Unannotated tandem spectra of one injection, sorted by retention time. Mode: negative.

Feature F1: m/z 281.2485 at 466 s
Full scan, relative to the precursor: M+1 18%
252.7680 (1000)
281.2465 (877)

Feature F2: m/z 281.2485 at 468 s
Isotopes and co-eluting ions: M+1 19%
281.2506 (1000)

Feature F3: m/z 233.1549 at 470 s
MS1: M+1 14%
233.1559 (1000)

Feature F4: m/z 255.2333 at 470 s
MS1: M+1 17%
255.2328 (1000)

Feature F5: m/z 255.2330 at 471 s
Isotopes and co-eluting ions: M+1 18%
255.2325 (1000)

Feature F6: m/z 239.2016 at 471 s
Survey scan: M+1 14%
221.0712 (478)
239.2018 (1000)

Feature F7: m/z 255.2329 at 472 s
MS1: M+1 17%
255.2341 (1000)

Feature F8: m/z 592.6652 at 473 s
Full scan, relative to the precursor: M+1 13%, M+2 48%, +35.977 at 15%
116.9284 (1000)

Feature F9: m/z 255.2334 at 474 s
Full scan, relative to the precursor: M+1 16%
255.1300 (66)
255.2323 (1000)

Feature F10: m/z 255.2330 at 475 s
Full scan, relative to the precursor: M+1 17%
255.2335 (1000)

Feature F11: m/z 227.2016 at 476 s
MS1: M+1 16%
188.9404 (111)
227.2020 (1000)

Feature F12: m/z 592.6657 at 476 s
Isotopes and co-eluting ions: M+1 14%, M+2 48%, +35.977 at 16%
126.9036 (1000)

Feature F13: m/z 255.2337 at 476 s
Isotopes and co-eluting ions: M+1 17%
173.0980 (97)
255.2336 (1000)

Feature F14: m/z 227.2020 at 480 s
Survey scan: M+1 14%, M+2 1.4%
188.9391 (62)
227.2029 (1000)

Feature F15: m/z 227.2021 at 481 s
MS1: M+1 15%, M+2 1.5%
167.5490 (53)
227.2021 (1000)

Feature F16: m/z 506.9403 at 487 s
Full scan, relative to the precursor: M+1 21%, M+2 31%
150.9362 (732)
160.8436 (1000)
164.0827 (804)

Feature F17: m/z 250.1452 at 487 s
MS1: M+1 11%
162.9576 (102)
250.1457 (1000)

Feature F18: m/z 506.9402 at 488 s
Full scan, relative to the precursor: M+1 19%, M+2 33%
160.8442 (1000)

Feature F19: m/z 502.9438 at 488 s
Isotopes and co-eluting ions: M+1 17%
425.1308 (1000)

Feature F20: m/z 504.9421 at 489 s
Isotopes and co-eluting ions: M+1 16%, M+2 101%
256.8252 (883)
425.1322 (1000)

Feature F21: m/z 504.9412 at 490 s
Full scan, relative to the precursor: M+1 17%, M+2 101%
254.8299 (873)
407.2651 (1000)
445.2109 (936)

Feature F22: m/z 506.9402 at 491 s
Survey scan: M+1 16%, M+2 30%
256.9619 (1000)

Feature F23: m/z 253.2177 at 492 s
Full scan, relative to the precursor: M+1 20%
253.2190 (1000)

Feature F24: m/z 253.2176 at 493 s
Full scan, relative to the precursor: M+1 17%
253.2157 (1000)

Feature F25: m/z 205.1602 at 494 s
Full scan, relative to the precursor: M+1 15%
189.1296 (42)
205.1598 (1000)

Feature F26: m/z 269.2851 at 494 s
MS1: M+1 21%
126.9056 (864)
267.2625 (1000)

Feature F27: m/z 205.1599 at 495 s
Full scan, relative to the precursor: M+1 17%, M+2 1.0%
189.1272 (24)
205.1598 (1000)

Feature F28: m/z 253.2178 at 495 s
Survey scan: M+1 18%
253.2165 (1000)

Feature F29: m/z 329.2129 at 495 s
311.2774 (282)
313.2593 (288)
329.2119 (1000)

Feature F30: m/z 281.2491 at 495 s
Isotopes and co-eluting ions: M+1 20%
281.2486 (1000)

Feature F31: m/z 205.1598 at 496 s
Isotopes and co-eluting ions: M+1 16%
189.1291 (33)
205.1597 (1000)

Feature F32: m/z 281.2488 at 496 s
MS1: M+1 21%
281.2489 (1000)

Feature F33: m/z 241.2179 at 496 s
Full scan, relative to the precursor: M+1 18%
241.2173 (1000)

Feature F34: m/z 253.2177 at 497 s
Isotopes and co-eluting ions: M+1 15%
253.2179 (1000)

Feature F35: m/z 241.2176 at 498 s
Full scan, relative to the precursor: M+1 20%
222.0709 (202)
241.2184 (1000)

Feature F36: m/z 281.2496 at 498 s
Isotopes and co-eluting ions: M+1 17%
281.2479 (1000)

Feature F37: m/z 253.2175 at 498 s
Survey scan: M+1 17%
235.2076 (68)
253.2178 (1000)

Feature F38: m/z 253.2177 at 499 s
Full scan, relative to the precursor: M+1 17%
235.2083 (42)
253.2186 (1000)

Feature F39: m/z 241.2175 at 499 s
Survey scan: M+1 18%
241.2169 (1000)
241.2415 (153)

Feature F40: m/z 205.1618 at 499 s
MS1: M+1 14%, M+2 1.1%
177.8435 (19)
189.1205 (53)
189.1313 (21)
205.1599 (1000)

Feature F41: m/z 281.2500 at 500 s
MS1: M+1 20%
281.2511 (1000)

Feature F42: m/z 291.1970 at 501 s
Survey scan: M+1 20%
236.9140 (271)
291.1988 (1000)

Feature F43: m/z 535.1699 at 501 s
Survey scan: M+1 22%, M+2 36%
126.9051 (1000)
474.3864 (42)

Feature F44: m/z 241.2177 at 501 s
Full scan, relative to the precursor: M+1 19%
220.8981 (81)
241.2173 (1000)

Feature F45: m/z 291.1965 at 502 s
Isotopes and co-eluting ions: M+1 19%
126.9064 (285)
291.1981 (1000)

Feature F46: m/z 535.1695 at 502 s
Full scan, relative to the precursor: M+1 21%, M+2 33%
126.9049 (1000)
473.3792 (45)
474.3924 (45)

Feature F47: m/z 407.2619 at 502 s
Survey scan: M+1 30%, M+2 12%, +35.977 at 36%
389.2554 (1000)
390.2581 (126)
407.2653 (359)

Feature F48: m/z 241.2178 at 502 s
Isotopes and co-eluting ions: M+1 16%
241.1634 (143)
241.2170 (1000)

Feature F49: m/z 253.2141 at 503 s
253.2169 (1000)

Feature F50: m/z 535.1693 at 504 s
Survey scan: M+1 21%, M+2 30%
126.9053 (1000)
473.3864 (43)

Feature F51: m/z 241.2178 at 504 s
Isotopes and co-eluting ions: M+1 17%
241.2169 (1000)

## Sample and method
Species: Asparagopsis taxiformis
MS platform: Bruker timsTOF
Sample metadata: sampling year: 2021; time: Winter; material: gametophyte thalli; temp: 20; site: Shikmona; month: 12
Project: Seasonal Signatures in Asparagopsis taxiformis (Rhodophyta) Holobiont: Linking Epiphytic Microbial Communities, Metabolite Profiles, and Bioactivity
Repository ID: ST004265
